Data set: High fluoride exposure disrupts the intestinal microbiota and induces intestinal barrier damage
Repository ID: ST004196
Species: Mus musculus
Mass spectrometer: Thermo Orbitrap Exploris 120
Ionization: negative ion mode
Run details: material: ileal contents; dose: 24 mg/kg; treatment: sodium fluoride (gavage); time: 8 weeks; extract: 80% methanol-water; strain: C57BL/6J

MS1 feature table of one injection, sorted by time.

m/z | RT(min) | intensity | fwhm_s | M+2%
932.8638 | 6.82 | 3.6e5 | 2 | -
715.5140 | 6.83 | 2.3e6 | 7 | -
804.5929 | 6.83 | 1.7e6 | 3 | 22
834.6296 | 6.83 | 1.4e6 | 6 | -
609.2760 | 6.83 | 9.9e5 | 4 | -
861.6851 | 6.83 | 8.1e5 | 6 | -
554.4781 | 6.83 | 6.2e5 | 3 | -
642.5303 | 6.83 | 6.0e5 | 2 | -
83.9311 | 6.83 | 5.7e5 | 6 | -
479.2781 | 6.83 | 5.1e5 | 3 | -
401.2897 | 6.83 | 4.6e5 | 3 | -
423.3255 | 6.83 | 4.4e5 | 4 | -
669.5091 | 6.83 | 4.3e5 | 5 | -
195.9053 | 6.83 | 4.2e5 | 2 | -
474.3618 | 6.83 | 4.2e5 | 3 | -
467.2814 | 6.83 | 4.0e5 | 5 | -
293.1755 | 6.83 | 3.8e5 | 4 | -
556.4446 | 6.83 | 3.8e5 | 3 | -
99.9256 | 6.83 | 2.0e6 | 8 | -
614.5356 | 6.83 | 1.3e6 | 3 | -
846.6658 | 6.83 | 1.1e6 | 6 | -
479.3187 | 6.83 | 1.1e6 | 3 | -
906.8482 | 6.83 | 9.1e5 | 3 | -
889.6792 | 6.83 | 9.0e5 | 5 | -
648.5199 | 6.83 | 8.4e5 | 3 | -
924.8584 | 6.83 | 6.7e5 | 3 | -
817.5011 | 6.83 | 4.8e5 | 4 | -
415.3420 | 6.83 | 4.8e5 | 1 | -
425.3622 | 6.83 | 4.7e5 | 3 | -
739.6810 | 6.84 | 1.5e6 | 3 | -
128.9282 | 6.84 | 1.4e6 | 8 | -
654.5089 | 6.84 | 1.3e6 | 6 | -
100.9294 | 6.84 | 1.2e6 | 3 | -
866.5045 | 6.84 | 8.7e5 | 3 | -
725.6285 | 6.84 | 7.5e5 | 1 | -
470.1969 | 6.84 | 6.2e5 | 4 | -
395.3155 | 6.84 | 5.5e5 | 3 | -
569.4774 | 6.84 | 4.8e5 | 4 | -
625.4785 | 6.84 | 4.7e5 | 4 | -
618.4713 | 6.84 | 4.3e5 | 1 | -
511.3082 | 6.84 | 4.0e5 | 6 | -
381.1937 | 6.84 | 3.0e6 | 4 | -
431.3157 | 6.84 | 2.1e6 | 2 | -
130.9288 | 6.84 | 9.4e5 | 7 | -
557.3912 | 6.84 | 4.2e5 | 5 | -
764.5229 | 6.84 | 1.5e6 | 2 | -
100.9294 | 6.84 | 1.5e6 | 4 | -
433.3320 | 6.84 | 7.4e5 | 3 | -
100.9368 | 6.85 | 1.2e6 | 8 | -
452.3158 | 6.85 | 6.4e5 | 2 | -
758.5414 | 6.85 | 5.0e5 | 5 | -
716.5946 | 6.85 | 1.8e6 | 4 | 32
590.4917 | 6.85 | 1.4e6 | 3 | 27
724.4572 | 6.85 | 6.5e5 | 3 | -
215.0324 | 6.85 | 4.5e5 | 5 | -
446.1020 | 6.85 | 4.1e5 | 2 | -
444.1046 | 6.85 | 4.1e5 | 4 | -
113.9260 | 6.86 | 2.3e6 | 8 | -
100.9378 | 6.86 | 1.7e6 | 8 | -
117.9188 | 6.86 | 1.2e6 | 9 | -
554.3362 | 6.86 | 1.2e6 | 11 | -
598.4970 | 6.86 | 1.1e6 | 4 | -
650.4989 | 6.86 | 1.0e6 | 3 | -
798.5551 | 6.86 | 9.7e5 | 4 | -
750.5280 | 6.86 | 3.6e5 | 3 | -
365.2455 | 6.86 | 1.2e6 | 2 | -
427.1992 | 6.86 | 1.2e6 | 2 | -
640.4701 | 6.86 | 8.4e5 | 3 | -
100.9589 | 6.86 | 4.8e5 | 4 | -
529.1191 | 6.87 | 1.3e6 | 3 | -
672.4497 | 6.87 | 8.5e5 | 4 | -
644.4807 | 6.87 | 8.1e5 | 4 | -
100.9070 | 6.87 | 6.1e5 | 2 | -
297.2428 | 6.87 | 5.8e5 | 5 | -
722.4289 | 6.87 | 4.6e5 | 3 | -
541.4463 | 6.87 | 1.1e6 | 3 | -
132.8676 | 6.87 | 8.6e5 | 6 | -
467.2654 | 6.87 | 6.5e5 | 5 | -
604.5067 | 6.87 | 6.1e5 | 3 | -
680.4552 | 6.87 | 6.0e5 | 6 | -
575.4810 | 6.87 | 4.8e5 | 3 | -
599.4998 | 6.88 | 8.9e5 | 4 | -
425.2354 | 6.88 | 6.8e5 | 5 | -
681.4580 | 6.88 | 5.4e5 | 4 | -
100.9412 | 6.88 | 3.7e5 | 4 | -
654.4394 | 6.88 | 2.3e6 | 15 | 19
432.3324 | 6.88 | 5.5e5 | 4 | -
726.4386 | 6.88 | 5.2e5 | 6 | -
341.1416 | 6.89 | 5.9e5 | 3 | -
138.8899 | 6.89 | 4.3e5 | 7 | -
727.4415 | 6.89 | 4.0e5 | 5 | -
132.8999 | 6.89 | 1.6e6 | 22 | -
100.9299 | 6.89 | 1.0e6 | 3 | -
437.3236 | 6.89 | 1.0e6 | 6 | -
144.9172 | 6.89 | 7.8e5 | 3 | -
555.3381 | 6.89 | 5.1e5 | 4 | -
396.2237 | 6.91 | 9.8e5 | 3 | -
199.8046 | 6.91 | 8.8e5 | 12 | -
373.1969 | 6.91 | 7.4e5 | 3 | -
423.2586 | 6.91 | 5.9e5 | 3 | -
